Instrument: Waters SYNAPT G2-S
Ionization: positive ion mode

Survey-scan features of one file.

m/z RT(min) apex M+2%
247.2415 0.40 1.5e3 -
313.1513 0.40 1.4e3 -
175.1478 0.40 1.4e3 -
163.1481 0.40 1.4e3 -
282.2782 0.40 1.4e3 -
255.1486 0.40 1.3e3 -
255.1095 0.40 1.3e3 -
549.4133 0.40 1.3e3 -
227.1756 0.40 1.3e3 -
441.3338 0.40 1.2e3 -
124.9654 0.40 1.2e3 -
515.3121 0.40 1.2e3 -
433.3117 0.40 1.2e3 -
527.3988 0.40 1.2e3 -
107.0858 0.40 1.2e3 -
430.3869 0.40 1.2e3 -
460.1931 0.40 1.1e3 -
290.0117 0.40 1.1e3 -
131.9301 0.40 1.1e3 -
93.0700 0.40 1.1e3 -
681.4897 0.40 1.1e3 -
443.2966 0.40 1.1e3 -
111.9682 0.40 1.1e3 -
499.3402 0.40 1.0e3 -
131.0851 0.40 9.7e2 -
634.4507 0.40 9.5e2 -
349.2709 0.40 8.2e2 -
338.3410 0.41 5.5e4 4
271.2625 0.41 9.4e3 -
219.1739 0.41 6.6e3 -
299.2937 0.41 6.2e3 -
295.1938 0.41 5.8e3 -
321.3143 0.41 4.9e3 -
323.2247 0.41 4.0e3 -
263.2364 0.41 3.3e3 -
240.9932 0.41 3.2e3 -
410.3157 0.41 2.9e3 -
379.7029 0.41 2.7e3 -
239.1152 0.41 2.6e3 -
478.1886 0.41 2.3e3 -
395.2054 0.41 2.2e3 -
265.2514 0.41 2.1e3 -
135.1166 0.41 1.8e3 -
615.4954 0.41 1.7e3 -
495.2645 0.41 1.7e3 -
337.2727 0.41 1.6e3 -
305.1527 0.41 1.5e3 -
303.3044 0.41 1.5e3 -
257.2468 0.41 1.4e3 -
295.1406 0.41 1.4e3 -
188.6479 0.41 1.4e3 -
147.1166 0.41 1.4e3 -
442.1699 0.41 1.4e3 -
579.3810 0.41 1.3e3 -
480.2028 0.41 1.3e3 -
422.2929 0.41 1.3e3 -
429.3719 0.41 1.1e3 -
330.2752 0.41 1.1e3 -
377.3008 0.41 1.1e3 -
408.1271 0.41 1.1e3 -
217.1942 0.41 9.9e2 -
295.2094 0.41 9.1e2 -
203.1794 0.41 8.9e2 -
135.0803 0.41 8.4e2 -
397.3818 0.43 4.7e4 5
663.4519 0.43 3.7e4 12
395.3660 0.43 1.4e4 -
401.1434 0.43 1.3e4 20
685.4335 0.43 9.1e3 15
615.3364 0.43 9.0e3 28
531.4060 0.43 4.7e3 -
409.3816 0.43 2.1e3 -
806.5047 0.43 2.0e3 -
498.3384 0.43 1.9e3 -
601.5165 0.43 1.8e3 -
161.1323 0.43 1.5e3 -
413.3759 0.43 1.4e3 -
605.3078 0.43 1.4e3 -
149.1323 0.43 1.4e3 -
369.1935 0.43 1.2e3 -
285.2780 0.43 1.2e3 -
297.2571 0.43 1.1e3 -
411.3612 0.43 1.1e3 -
309.2779 0.43 1.0e3 -
232.9560 0.43 1.0e3 -
267.2680 0.43 9.4e2 -
311.2734 0.43 7.6e2 -
701.4072 0.45 9.7e3 21
607.3893 0.45 7.6e3 -
542.3713 0.45 3.9e3 -
551.3273 0.45 3.2e3 -
649.4643 0.45 2.0e3 -
423.3976 0.45 1.6e3 -
277.1819 0.45 1.5e3 -
383.3663 0.45 1.3e3 -
406.1716 0.45 1.2e3 -
496.2686 0.45 9.3e2 -
667.3509 0.45 8.7e2 -
537.3937 0.47 6.8e5 9
534.3845 0.47 7.9e3 -
569.3631 0.47 5.3e3 -
560.4692 0.47 4.3e3 -
617.5110 0.47 2.7e3 -
400.1466 0.47 2.5e3 -
521.4197 0.47 2.5e3 -
599.5003 0.47 2.2e3 -
614.3390 0.47 2.1e3 -
371.7162 0.47 1.9e3 -
392.1556 0.47 1.6e3 -
639.4945 0.47 1.6e3 -
161.0267 0.47 1.5e3 -
509.3624 0.47 1.3e3 -
327.1991 0.47 1.1e3 -
526.3948 0.47 1.1e3 -
583.3858 0.47 1.1e3 -
641.5117 0.47 1.1e3 -
85.1013 0.47 1.0e3 -
257.2259 0.47 9.4e2 -
515.4118 0.48 2.4e5 10
553.3676 0.48 2.4e5 16
329.2138 0.48 4.4e4 6
385.1710 0.48 2.3e4 10
143.0161 0.48 1.1e4 7
599.3637 0.48 1.1e4 13
347.2243 0.48 6.4e3 -
557.3687 0.48 2.4e3 -
575.5012 0.48 1.7e3 -
551.4095 0.48 1.5e3 -
673.5002 0.48 1.5e3 -
632.3358 0.48 1.5e3 -
328.2044 0.48 1.3e3 -
513.3946 0.48 1.1e3 -
558.4524 0.52 2.6e3 -
554.4217 0.52 1.8e3 -
537.4869 0.52 1.7e3 -
193.0895 0.52 1.3e3 -
572.4328 0.52 1.3e3 -
617.3411 0.52 1.2e3 -
610.3893 0.52 1.0e3 -
592.3790 0.52 8.1e2 -
567.3829 0.52 6.0e2 -
275.2023 0.52 4.6e2 -
229.1955 0.52 4.3e2 -
647.4571 0.54 1.3e4 -
556.4377 0.54 4.5e3 -
594.4146 0.54 1.2e3 -
536.3819 0.54 1.2e3 -
514.4005 0.54 1.1e3 -
729.3178 0.54 7.5e2 -
581.4351 0.54 5.4e2 -
556.3697 0.55 1.1e4 -
216.9838 0.55 3.6e3 -
599.4790 0.55 1.6e3 -
331.2209 0.55 1.3e3 -
576.4037 0.55 1.1e3 -
687.5302 0.55 9.4e2 -
605.5287 0.55 6.8e2 -
537.3480 0.55 6.7e2 -
683.5994 0.55 5.2e2 -
643.5242 0.57 8.7e2 -
641.5068 0.57 7.1e2 -
271.0944 0.57 4.7e2 -
579.3817 0.57 4.3e2 -
122.9867 0.57 4.1e2 -
631.4704 0.59 5.0e2 -
719.5031 0.59 4.7e2 -
750.4065 0.59 4.5e2 -
224.9111 0.59 3.7e2 -
95.9533 0.59 3.5e2 -
518.4212 0.60 1.9e3 -
658.4806 0.60 6.0e2 -
120.9535 0.60 4.1e2 -
603.5329 0.62 1.8e3 -
605.5445 0.62 1.0e3 -
420.1871 0.62 8.3e2 -
657.4811 0.62 6.4e2 -
201.0461 0.62 6.3e2 -
706.5837 0.62 6.1e2 -
435.1967 0.62 3.4e2 -
149.0821 0.67 2.7e3 -
134.0711 0.67 1.8e3 -
195.1602 0.67 1.2e3 -
166.1334 0.67 1.1e3 -
179.0924 0.67 8.0e2 -
180.1494 0.67 7.5e2 -
124.0507 0.67 7.4e2 -
174.0773 0.67 7.2e2 -
173.0821 0.67 6.5e2 -
110.0834 0.67 6.5e2 -
114.1025 0.69 3.9e3 -
165.1134 0.69 2.4e3 -
154.1335 0.69 1.7e3 -
140.0818 0.69 1.6e3 -
72.0809 0.69 1.2e3 -
183.1602 0.69 8.3e2 -
222.1711 0.69 7.6e2 -
152.0819 0.69 7.1e2 -
157.1448 0.69 6.2e2 -
135.0794 0.69 6.2e2 -
176.1183 0.69 6.2e2 -
